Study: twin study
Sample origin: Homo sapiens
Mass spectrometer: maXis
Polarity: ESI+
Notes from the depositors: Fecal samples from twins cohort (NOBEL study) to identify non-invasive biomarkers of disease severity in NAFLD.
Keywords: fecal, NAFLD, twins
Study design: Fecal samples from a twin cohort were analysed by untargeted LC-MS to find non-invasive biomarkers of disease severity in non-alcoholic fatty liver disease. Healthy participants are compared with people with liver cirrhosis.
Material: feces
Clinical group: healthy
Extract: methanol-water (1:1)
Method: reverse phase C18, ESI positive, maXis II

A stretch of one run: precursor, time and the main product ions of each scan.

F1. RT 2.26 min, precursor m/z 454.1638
dominant [above 20% of base peak] | 122.071 454.162
intermediate [5-20%] | 86.096 123.076 167.080 371.126
minor [below 5%] | 81.043 139.097 174.102 187.106 213.123 215.137 219.124 221.069 221.125 229.158 230.116 231.104 231.130 272.161 280.143 368.160 393.154 422.139 433.184 450.857 451.187 452.178

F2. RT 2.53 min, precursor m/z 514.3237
dominant [above 20% of base peak] | 86.097 187.109 310.212
intermediate [5-20%] | 122.073 188.113 197.128 215.140 300.193
minor [below 5%] | 136.073 187.146 312.193 514.328

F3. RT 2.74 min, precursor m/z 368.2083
dominant [above 20% of base peak] | 336.690 337.192 346.212 346.713 368.207
intermediate [5-20%] | 84.080 86.098 98.097 124.075 125.084 126.089 166.088 180.099 213.134 265.139 273.161 285.172 327.687 329.193 337.702 343.166 345.210 345.703 347.219 350.687 359.200 359.707 366.162

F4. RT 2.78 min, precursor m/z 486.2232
dominant [above 20% of base peak] | 138.092 182.081 345.143 349.141 350.138
intermediate [5-20%] | 84.081 108.047 120.081 124.075 126.097 168.064 194.102 225.101 229.154 240.099 253.102 271.109 272.094 284.121 285.124 289.126 290.120 299.138 313.115 346.150 361.135 484.211 484.306

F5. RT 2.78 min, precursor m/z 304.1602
dominant [above 20% of base peak] | 180.102
intermediate [5-20%] | 96.082 109.063 120.080 124.074 125.080 135.112 138.094 143.082 149.023 164.070 165.093 172.080 179.107 209.097 213.165 214.075 227.137 241.200 242.103 247.164 253.114 258.134 259.210 271.161 285.122 287.202 299.139

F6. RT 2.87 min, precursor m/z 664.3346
dominant [above 20% of base peak] | 372.194 416.178 417.188 664.334
intermediate [5-20%] | 148.076 175.122 178.091 180.105 191.080 192.061 205.099 211.119 221.086 225.127 252.149 283.141 284.140 285.164 291.169 343.161 344.168 357.169 370.173 371.181 373.197 398.171 423.242 662.302

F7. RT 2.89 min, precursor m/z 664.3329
dominant [above 20% of base peak] | 664.333
intermediate [5-20%] | 166.088 205.098 225.123 284.141 343.164 372.186 416.180 417.186
minor [below 5%] | 133.081 164.071 180.102 191.077 204.065 207.109 221.093 238.132 253.114 253.144 265.134 273.156 325.154 370.175 371.183 418.190 540.254 620.343 662.285

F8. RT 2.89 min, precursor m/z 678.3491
dominant [above 20% of base peak] | 343.166 430.195 678.345
intermediate [5-20%] | 120.079 122.073 136.075 148.071 166.085 167.089 175.092 195.089 196.117 225.124 254.163 269.127 283.143 284.136 296.144 301.152 301.176 344.176 357.165 358.179 384.196 386.208 387.208 431.207 554.274

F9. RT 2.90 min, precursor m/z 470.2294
dominant [above 20% of base peak] | 345.143
intermediate [5-20%] | 346.147 470.228
minor [below 5%] | 213.102

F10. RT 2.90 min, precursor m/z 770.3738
dominant [above 20% of base peak] | 223.122 284.136 343.164 357.170 370.175 523.220 770.371
intermediate [5-20%] | 121.061 124.084 135.091 146.085 166.085 180.102 210.106 211.121 225.120 252.164 265.130 304.172 310.159 313.151 345.170 358.180 372.193 416.192 466.229 522.221 524.224

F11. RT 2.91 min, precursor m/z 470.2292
dominant [above 20% of base peak] | 345.144 470.229
intermediate [5-20%] | 346.148

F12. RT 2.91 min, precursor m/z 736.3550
dominant [above 20% of base peak] | 124.083 141.101 164.073 180.101 186.091 225.126 232.096 238.137 283.145 291.158 301.153 307.132 321.111 343.169 344.165 446.197 466.233 488.204 489.230 734.357 736.359
intermediate [5-20%] | 166.091 180.134 191.082 273.131 301.086 310.160 602.218
